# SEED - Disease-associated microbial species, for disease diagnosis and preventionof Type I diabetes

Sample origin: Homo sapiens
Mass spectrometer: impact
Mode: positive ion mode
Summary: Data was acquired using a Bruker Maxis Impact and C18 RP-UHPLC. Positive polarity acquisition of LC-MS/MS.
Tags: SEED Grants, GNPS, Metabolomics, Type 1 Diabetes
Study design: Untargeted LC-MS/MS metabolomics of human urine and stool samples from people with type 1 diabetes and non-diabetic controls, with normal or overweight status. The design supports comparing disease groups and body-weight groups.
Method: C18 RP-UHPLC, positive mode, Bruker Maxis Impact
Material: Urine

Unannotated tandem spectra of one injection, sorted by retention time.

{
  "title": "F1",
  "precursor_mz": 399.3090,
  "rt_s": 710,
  "peak_list": [[399.310,100],[129.988,14],[397.292,5],[90.977,3],[197.972,2]]
}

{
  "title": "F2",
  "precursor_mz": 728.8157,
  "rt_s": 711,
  "peak_list": [[706.488,100],[706.156,90],[706.823,70],[707.159,38],[707.491,12],[226.953,7],[687.142,7],[686.811,5],[705.487,5],[707.826,5],[705.815,4]]
}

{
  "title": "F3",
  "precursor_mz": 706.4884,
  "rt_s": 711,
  "peak_list": [[706.489,100],[226.952,10],[687.139,6],[686.805,5],[687.474,3],[158.965,3],[687.808,2],[365.135,1],[90.976,1],[362.926,1],[430.913,1],[409.269,1]]
}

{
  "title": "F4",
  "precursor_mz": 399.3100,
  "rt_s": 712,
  "peak_list": [[399.309,100],[129.988,13],[90.977,4],[397.288,2],[85.998,2],[261.111,2],[158.964,2]]
}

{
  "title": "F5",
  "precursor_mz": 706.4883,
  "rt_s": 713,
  "peak_list": [[706.488,100],[226.952,7],[687.139,2],[686.810,2],[158.964,2],[687.476,1],[90.977,1],[365.138,1],[362.927,1],[687.814,1]]
}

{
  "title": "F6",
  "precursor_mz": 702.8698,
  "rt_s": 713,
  "peak_list": [[226.952,100],[158.965,21],[362.924,12],[90.976,7],[430.915,7],[467.314,6],[294.938,6],[227.953,5],[467.810,4],[496.332,4]]
}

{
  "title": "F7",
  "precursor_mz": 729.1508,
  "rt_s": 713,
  "peak_list": [[706.488,100],[706.154,97],[706.824,70],[707.158,40],[707.491,16],[707.830,7],[226.951,5]]
}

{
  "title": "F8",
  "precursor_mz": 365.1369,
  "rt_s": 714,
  "peak_list": [[90.977,100],[158.964,65],[365.137,53],[226.953,18]]
}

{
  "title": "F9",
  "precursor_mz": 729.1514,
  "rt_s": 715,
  "peak_list": [[706.490,100],[706.154,90],[706.822,64],[707.158,34],[707.492,12],[226.951,4],[707.828,4]]
}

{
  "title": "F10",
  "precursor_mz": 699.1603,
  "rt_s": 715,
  "peak_list": [[226.952,100],[158.964,25],[362.926,12],[438.286,9],[467.312,7],[409.268,7],[90.976,7],[294.939,6],[447.292,6],[496.332,6],[380.247,5],[430.914,4]]
}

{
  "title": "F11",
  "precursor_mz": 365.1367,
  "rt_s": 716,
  "peak_list": [[90.976,100],[158.964,67],[365.137,57],[226.951,23],[161.021,6],[159.968,5],[243.098,4]]
}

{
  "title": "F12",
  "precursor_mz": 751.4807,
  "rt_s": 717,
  "peak_list": [[706.489,100],[706.152,92],[706.821,58],[707.156,31],[749.849,25],[749.516,18],[707.492,18],[226.952,13],[158.964,6],[725.501,6],[90.978,6],[265.961,5]]
}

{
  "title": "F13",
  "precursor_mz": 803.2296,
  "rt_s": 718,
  "peak_list": [[803.226,100],[783.880,73],[783.543,65],[784.214,50],[226.952,27],[784.547,25],[362.927,8],[784.886,8],[158.964,8],[265.962,5],[430.912,3]]
}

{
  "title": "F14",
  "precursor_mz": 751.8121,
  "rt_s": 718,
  "peak_list": [[706.488,100],[706.153,76],[706.822,47],[707.157,33],[749.509,19],[749.846,18],[226.951,16],[750.172,11],[707.492,10],[216.921,7],[158.966,6],[707.825,6],[749.958,4]]
}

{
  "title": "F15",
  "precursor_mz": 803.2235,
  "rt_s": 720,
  "peak_list": [[803.227,100],[783.876,62],[783.544,54],[784.211,40],[226.951,24],[784.543,19],[784.872,6],[158.962,5],[265.964,5],[362.928,4],[430.911,3]]
}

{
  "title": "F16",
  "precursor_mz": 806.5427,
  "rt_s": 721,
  "peak_list": [[803.225,100],[803.560,82],[802.891,61],[783.878,46],[783.543,43],[803.895,39],[784.213,31],[226.952,22],[784.545,19],[804.225,16],[265.963,10],[784.879,9],[804.562,8],[158.965,6]]
}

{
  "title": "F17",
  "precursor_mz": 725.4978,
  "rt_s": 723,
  "peak_list": [[706.488,100],[706.153,92],[706.822,53],[707.156,24],[725.499,14],[707.489,8]]
}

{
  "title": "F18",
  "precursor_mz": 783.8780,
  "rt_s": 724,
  "peak_list": [[783.877,100],[226.952,6],[243.942,2],[706.151,2],[158.961,2],[706.484,1],[554.375,1],[706.821,1],[265.959,1],[362.925,1],[430.912,1],[420.858,1],[782.167,1],[496.340,1],[398.878,1],[780.517,1],[90.976,1],[216.920,1],[679.457,1],[725.628,1],[780.004,1],[186.126,1],[233.177,1]]
}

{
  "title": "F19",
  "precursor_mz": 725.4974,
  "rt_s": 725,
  "peak_list": [[706.488,100],[706.153,89],[706.822,57],[707.158,26],[725.503,22],[707.489,9]]
}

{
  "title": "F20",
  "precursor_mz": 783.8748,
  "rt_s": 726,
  "peak_list": [[783.877,100],[226.951,9],[158.964,3],[243.943,3],[706.485,2],[706.827,2],[706.153,2],[534.853,1],[362.921,1],[780.026,1],[420.857,1],[398.875,1],[379.917,1],[488.845,1],[765.521,1],[242.927,1],[265.965,1],[466.859,1],[765.756,1],[447.901,1],[416.880,1],[780.974,1],[129.984,1],[496.320,1],[348.893,1]]
}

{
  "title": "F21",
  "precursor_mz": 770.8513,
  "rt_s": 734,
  "peak_list": [[226.950,100],[158.964,20],[288.922,16],[362.925,16],[90.976,8],[430.916,7],[292.915,5],[227.954,5]]
}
